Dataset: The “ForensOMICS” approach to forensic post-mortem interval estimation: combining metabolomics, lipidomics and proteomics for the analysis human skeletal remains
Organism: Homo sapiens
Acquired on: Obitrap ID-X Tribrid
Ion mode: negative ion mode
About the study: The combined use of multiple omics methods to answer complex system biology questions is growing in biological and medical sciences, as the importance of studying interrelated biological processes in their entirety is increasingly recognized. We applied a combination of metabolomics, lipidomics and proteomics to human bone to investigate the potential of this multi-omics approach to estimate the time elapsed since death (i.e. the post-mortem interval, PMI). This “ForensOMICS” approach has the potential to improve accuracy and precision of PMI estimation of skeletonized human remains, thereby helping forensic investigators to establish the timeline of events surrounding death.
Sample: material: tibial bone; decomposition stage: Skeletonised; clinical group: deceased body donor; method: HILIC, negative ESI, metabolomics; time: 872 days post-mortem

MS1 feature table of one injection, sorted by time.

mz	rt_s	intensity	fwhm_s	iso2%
745.423	212	4.6e4	7	-
511.381	212	4.5e4	5	-
593.522	213	2.8e5	18	-
633.340	213	6.9e4	13	-
763.573	213	5.1e4	12	-
651.435	213	2.5e5	19	-
723.434	213	1.6e5	16	-
719.422	213	1.1e5	19	39
623.511	213	1.0e5	14	-
705.459	213	1.0e5	12	-
852.631	213	5.1e4	3	-
545.419	214	1.7e5	8	-
975.710	214	1.2e5	5	-
522.423	214	1.1e5	8	-
805.547	214	7.6e4	12	-
602.453	214	6.4e4	8	-
690.566	214	5.7e4	8	-
593.373	214	5.6e4	4	-
586.325	214	4.7e4	20	-
381.227	214	2.9e5	6	-
692.449	214	1.3e5	18	-
688.390	214	6.8e4	19	-
1173.970	214	6.4e4	8	-
614.460	214	6.3e4	5	-
466.243	214	6.3e4	5	-
1194.949	214	5.8e4	13	-
799.445	214	4.6e4	15	-
593.308	215	9.2e4	15	-
1040.838	215	6.3e4	15	-
677.435	215	5.8e4	9	-
495.220	215	5.5e4	4	-
959.714	215	5.0e4	4	-
444.222	215	4.5e4	5	-
599.465	215	2.2e5	28	-
724.437	215	6.8e4	21	-
859.407	215	6.5e4	23	-
546.422	215	5.9e4	18	-
700.475	215	5.1e4	14	-
1171.963	216	2.5e5	12	-
586.459	216	1.8e5	3	-
640.476	216	1.5e5	9	-
613.455	216	1.1e5	10	-
710.465	216	7.1e4	6	-
481.370	216	5.8e4	14	-
709.475	216	5.4e4	13	-
927.395	216	4.4e4	13	-
638.462	217	1.8e5	19	-
613.479	217	1.4e5	6	-
611.442	217	1.4e5	25	-
645.468	217	2.6e5	9	15
493.399	217	1.7e5	4	-
909.753	217	7.3e4	5	-
676.549	217	4.5e4	3	-
787.409	218	6.6e4	19	-
713.458	218	6.5e4	6	-
607.492	218	2.1e5	19	-
508.471	218	1.4e5	6	-
621.471	218	8.6e4	8	-
509.431	218	6.0e4	5	-
913.579	218	4.5e4	8	-
368.081	219	2.8e5	89	-
1169.949	219	1.8e5	17	-
1172.967	219	1.5e5	12	-
576.495	219	1.4e5	5	-
617.437	219	1.2e5	19	-
675.389	219	1.1e5	61	-
1193.946	219	7.5e4	8	-
762.532	219	6.2e4	7	-
714.461	219	5.1e4	6	-
1167.929	219	4.3e4	6	-
954.574	219	6.3e4	6	-
606.321	219	5.6e4	21	-
649.440	219	5.1e4	5	-
622.422	220	5.7e4	4	-
483.368	220	5.1e4	8	-
1143.933	221	1.1e5	13	-
425.362	221	1.1e5	6	-
915.594	221	9.8e4	5	-
369.084	221	6.1e4	32	-
618.442	221	5.5e4	20	-
638.498	221	3.1e5	7	-
951.572	221	1.9e5	7	58
865.425	221	1.5e5	37	-
978.590	221	1.2e5	7	-
746.440	221	5.6e4	13	-
934.415	221	4.0e4	9	-
571.435	222	3.3e5	10	-
1190.971	222	1.7e5	8	-
879.191	222	9.9e4	5	86
475.377	222	7.2e4	7	-
742.605	222	4.2e4	17	-
1180.928	222	4.1e4	6	-
648.519	222	2.1e5	13	-
713.427	222	2.0e5	19	-
594.524	222	1.1e5	18	-
892.613	222	9.5e4	7	-
565.482	222	9.4e4	9	-
593.564	222	7.1e4	7	-
1195.951	222	6.2e4	8	-
693.449	222	5.6e4	6	-
471.366	222	4.6e4	5	-
955.188	223	8.0e4	6	83
590.403	223	7.2e4	8	-
438.287	223	5.0e4	25	-
649.371	223	4.9e4	37	-
481.399	223	4.2e4	12	-
553.481	224	2.1e5	7	-
356.305	224	5.2e4	6	-
480.368	224	1.9e5	6	-
597.587	224	1.7e5	3	-
624.518	224	9.9e4	6	-
594.345	224	7.0e4	6	-
593.373	224	4.2e4	4	-
566.485	224	4.0e4	8	-
731.459	225	9.6e4	5	-
741.601	225	8.0e4	17	-
497.358	225	6.7e4	6	-
577.446	225	1.1e5	5	-
559.471	226	2.1e5	17	12
397.203	226	9.6e4	3	-
625.428	226	5.5e4	4	-
613.478	228	9.0e4	8	-
779.427	228	5.8e4	19	-
685.424	229	5.7e4	20	-
712.444	229	4.6e4	17	-
710.464	229	4.5e4	7	-
643.453	229	2.8e5	18	-
380.294	230	1.7e5	6	-
451.341	230	1.6e5	6	-
467.384	230	4.8e4	7	-
711.440	230	1.2e5	21	-
563.466	231	1.5e5	35	-
686.510	231	9.2e4	5	36
713.529	231	7.4e4	5	-
810.517	231	7.1e4	6	25
718.522	231	6.9e4	5	-
760.516	231	5.4e4	16	30
613.442	231	5.0e4	8	-
689.458	231	4.6e4	14	-
625.481	231	9.4e4	30	-
537.451	233	9.3e4	21	-
731.437	233	4.3e4	10	-
906.708	233	3.3e5	55	-
398.304	233	8.0e4	6	-
507.415	233	7.1e4	10	-
678.565	233	5.1e4	7	-
367.086	233	4.1e4	19	-
626.484	233	4.1e4	11	-
508.349	234	2.7e5	29	-
442.240	234	1.2e5	7	102
469.259	235	2.6e5	6	59
566.246	235	1.4e5	6	60
452.268	235	1.3e5	7	63
463.377	235	6.8e4	18	-
597.450	235	6.2e4	9	-
561.302	235	4.9e4	27	-
640.500	235	5.0e4	13	-
655.488	236	2.3e5	11	-
645.507	236	1.6e5	51	-
907.714	236	1.1e5	46	-
888.698	236	6.2e4	47	-
484.378	236	6.0e4	6	-
726.384	236	4.7e4	15	-
628.469	236	1.4e5	28	-
612.474	236	8.6e4	13	-
639.498	237	1.5e5	24	-
451.377	237	9.2e4	7	-
716.124	237	5.1e4	6	29
752.474	238	9.7e4	11	-
631.468	238	8.6e4	9	-
715.123	238	6.7e4	6	-
736.480	238	5.9e4	6	-
735.448	238	5.8e4	15	-
799.453	238	5.5e4	12	-
663.479	238	2.4e5	7	-
731.467	238	1.2e5	7	-
521.419	240	1.4e5	13	-
641.438	240	5.3e4	9	-
689.495	240	6.9e4	15	-
423.310	243	1.2e5	5	30
447.346	244	6.0e4	6	-
459.325	244	5.1e4	6	-
540.352	244	4.5e4	9	-
513.333	244	4.5e4	8	-
523.362	245	8.5e4	12	-
593.440	245	8.7e4	16	-
382.310	245	5.9e4	6	-
481.399	245	5.1e4	7	-
564.469	246	6.2e4	34	-
783.458	246	5.5e4	8	-
647.484	247	2.3e5	9	12
615.472	247	8.4e4	6	-
861.679	247	4.8e4	42	-
912.773	247	4.3e4	10	-
439.377	247	4.7e4	6	-
715.472	248	9.9e4	9	-
612.475	248	8.0e4	9	-
633.507	248	4.9e4	8	-
764.545	248	4.1e4	5	-
589.444	248	7.5e4	9	-
911.769	248	5.1e4	8	-
642.491	248	4.0e4	8	-
525.450	249	3.2e5	10	-
477.357	249	5.6e4	10	-
412.121	249	5.0e4	18	-
656.492	250	8.0e4	9	-
753.477	250	4.9e4	9	-
630.467	251	4.2e4	10	-
663.518	251	4.0e4	5	-
548.503	251	8.6e4	6	-
703.423	251	4.7e4	9	-
691.501	251	4.6e4	6	-
636.445	252	6.0e4	17	-
629.472	252	5.0e4	10	-
680.545	252	4.2e4	10	-
684.422	252	4.2e4	14	-
411.219	252	1.8e5	5	-
823.183	252	1.0e5	7	21
569.476	252	6.4e4	8	-
388.096	252	5.0e4	5	-
610.430	252	4.6e4	10	-
662.500	252	4.2e4	30	-
387.096	253	1.0e5	6	-
798.162	253	4.6e4	7	-
548.394	253	8.0e4	7	-
662.459	253	5.6e4	9	-
609.426	253	4.8e4	19	-
640.477	254	2.3e5	10	22
613.458	254	2.2e5	28	-
614.462	254	1.5e5	12	22
437.234	254	7.6e4	6	-
495.367	254	7.1e4	5	-
917.170	254	5.9e4	6	-
738.466	254	5.6e4	17	-
655.549	254	4.4e4	13	-
643.568	254	4.3e4	6	-
692.549	255	4.7e4	7	-
641.437	255	7.2e4	17	-
619.454	256	3.1e5	15	-
755.427	256	5.3e4	9	-
871.180	256	4.7e4	7	-
709.425	256	4.1e4	15	-
465.393	256	6.9e4	6	-
577.438	256	4.6e4	25	-
554.476	256	4.5e4	11	-
737.464	257	9.9e4	18	-
687.440	257	9.4e4	21	-
620.457	257	1.3e5	15	-
605.512	257	5.8e4	14	-
845.636	257	4.4e4	9	-
1129.954	257	4.2e4	10	-
887.694	259	9.6e4	85	-
480.346	259	5.9e4	6	-
718.521	259	4.6e4	6	-
982.798	259	4.2e4	4	-
717.517	259	4.5e4	7	-
884.743	260	4.3e4	9	-
637.476	260	4.8e4	8	-
662.407	263	6.1e4	6	-
871.652	264	6.1e4	7	-
627.497	264	1.1e5	28	-
536.393	264	6.0e4	7	-
507.367	265	2.0e5	6	-
633.508	265	5.3e4	6	-
706.561	265	5.0e4	16	-
495.415	266	3.1e5	6	6
640.513	266	8.1e4	6	-
485.386	266	5.2e4	8	-
657.504	266	5.1e4	13	-
731.330	266	5.0e4	10	-
677.408	266	4.3e4	18	-
723.550	266	4.3e4	12	-
477.393	266	1.4e5	6	-
609.392	266	7.3e4	6	-
512.405	266	7.1e4	6	-
459.325	266	5.2e4	6	-
763.534	266	4.8e4	28	-
628.500	266	4.6e4	25	-
754.490	266	4.4e4	4	-
503.409	267	9.0e4	14	-
377.294	268	6.6e4	5	-
953.210	268	6.0e4	6	-
694.561	268	6.1e4	9	-
808.537	268	5.3e4	10	-
955.209	269	4.7e4	6	-
954.210	269	4.8e4	7	-
711.551	270	4.4e4	18	-
762.532	271	9.1e4	40	-
1029.207	271	7.0e4	4	63
561.450	271	6.1e4	17	-
565.482	272	2.1e5	7	10
713.456	273	2.5e5	17	-
849.430	273	8.5e4	16	-
697.433	273	6.1e4	10	-
630.484	273	5.2e4	7	-
552.381	273	4.6e4	8	32
904.721	273	4.4e4	19	-
781.443	273	1.2e5	31	-
1155.969	273	1.2e5	8	38
635.440	273	5.8e4	19	-
917.417	273	4.4e4	28	-
562.409	274	1.4e5	8	-
676.389	274	5.9e4	16	-
579.399	274	5.7e4	7	-
887.645	275	6.2e4	9	-
675.452	275	4.3e4	17	-
499.399	276	7.8e4	8	-
593.403	276	1.3e5	7	-
649.499	276	6.3e4	6	-
909.754	277	1.3e5	36	-
876.617	277	7.5e4	15	19
1031.881	277	5.9e4	5	-
899.753	277	4.5e4	3	-
785.667	277	4.4e4	7	-
624.519	279	2.5e5	7	-
614.489	279	2.1e5	6	27
625.517	279	2.0e5	5	-
509.431	279	2.0e5	7	-
641.509	279	1.8e5	7	-
505.330	279	1.7e5	5	-
602.485	279	1.3e5	15	-
598.496	279	1.2e5	6	33
738.496	279	1.2e5	6	15
630.506	279	9.9e4	6	-
623.407	279	6.9e4	6	-
619.307	279	4.5e4	5	-
722.501	279	1.1e5	7	21
676.511	279	5.2e4	7	-
526.420	281	5.2e4	7	-
669.507	281	4.3e4	11	-
743.617	281	4.2e4	9	-
382.310	282	3.1e5	6	4
705.516	282	6.2e4	5	-
479.409	282	5.2e4	8	-
738.466	283	4.2e4	12	-
691.474	284	7.3e4	41	-
911.760	284	4.7e4	9	-
629.512	284	4.6e4	7	-
580.498	284	2.8e5	14	-
601.481	284	2.7e5	23	-
871.652	284	1.5e5	11	-
445.258	284	1.0e5	126	-
1155.969	284	6.8e4	8	-
1023.839	284	6.1e4	10	33
577.438	284	4.0e4	9	-
737.464	285	8.9e4	16	-
529.424	285	4.8e4	18	-
711.387	285	4.7e4	7	-
461.304	285	4.0e4	7	-
763.560	286	1.2e5	8	19
614.399	286	5.7e4	8	-
612.474	286	4.8e4	11	-
565.482	287	2.5e5	8	7
597.410	287	6.8e4	6	-
859.656	287	5.7e4	8	-
736.480	287	4.5e4	10	-
639.492	288	6.8e4	13	-
709.579	288	4.7e4	7	-
907.737	288	8.4e4	6	-
638.462	288	6.3e4	7	-
760.516	288	6.2e4	7	-
1153.954	288	4.5e4	7	-
725.566	289	9.1e4	8	-
708.576	289	9.7e4	8	-
822.553	289	9.3e4	7	-
643.453	290	1.7e5	7	-
611.442	290	8.5e4	6	-
711.441	290	7.3e4	7	-
698.547	290	5.4e4	8	43
874.603	290	5.0e4	7	-
1021.825	290	4.1e4	7	-
908.740	290	4.8e4	8	-
674.510	292	1.2e5	6	-
555.440	293	2.2e5	15	-
711.551	293	6.1e4	28	-
808.537	294	5.8e4	15	-
675.514	294	5.0e4	7	-
629.512	295	7.8e4	10	-
458.877	295	4.7e4	72	-
520.848	296	4.0e4	12	-
361.124	297	4.9e4	36	-
526.866	298	4.1e4	25	-
603.497	298	2.2e5	41	-
390.890	298	5.6e4	115	-
653.509	299	1.2e5	6	-
479.409	300	1.2e5	8	-
549.450	301	2.5e5	12	-
635.523	301	1.4e5	10	-
643.525	301	6.8e4	7	-
791.559	301	6.3e4	7	-
667.553	301	4.6e4	6	37
677.580	301	4.3e4	8	-
851.445	303	8.7e4	7	-
616.505	303	7.0e4	6	34
919.432	303	5.1e4	7	-
715.472	304	2.6e5	8	-
642.492	304	1.2e5	6	-
626.534	304	7.5e4	6	-
764.547	304	6.8e4	6	-
677.467	304	6.5e4	5	-
